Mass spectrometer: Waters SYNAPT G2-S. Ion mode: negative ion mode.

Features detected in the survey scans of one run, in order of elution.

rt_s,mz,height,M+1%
356,240.122,1.1e3,-
356,345.151,1.1e3,-
356,285.038,9.1e2,-
356,359.167,9.0e2,-
356,301.035,6.2e2,-
356,261.005,4.7e2,-
356,529.058,3.5e2,-
356,164.071,3.0e2,-
356,191.018,2.9e2,-
358,291.142,3.0e3,-
358,299.054,2.9e3,-
358,267.121,2.0e3,18
358,183.102,1.2e3,-
358,137.096,1.0e3,-
358,509.033,9.1e2,-
358,486.172,8.9e2,-
358,232.993,8.4e2,-
358,362.160,7.5e2,-
358,425.212,5.7e2,-
358,443.221,5.3e2,-
358,282.141,5.3e2,-
358,589.105,5.3e2,-
358,284.032,4.7e2,-
358,232.100,3.6e2,-
358,572.993,3.0e2,-
359,155.107,3.1e3,-
359,525.027,2.3e3,-
359,217.016,1.3e3,-
359,508.214,1.1e3,-
359,229.016,1.0e3,-
359,361.182,8.8e2,-
359,541.022,8.7e2,-
359,389.177,8.4e2,-
359,193.034,6.8e2,-
359,797.149,6.7e2,60
359,403.156,6.5e2,-
359,229.143,6.2e2,-
359,611.299,4.9e2,-
359,119.049,4.6e2,-
359,371.109,4.2e2,-
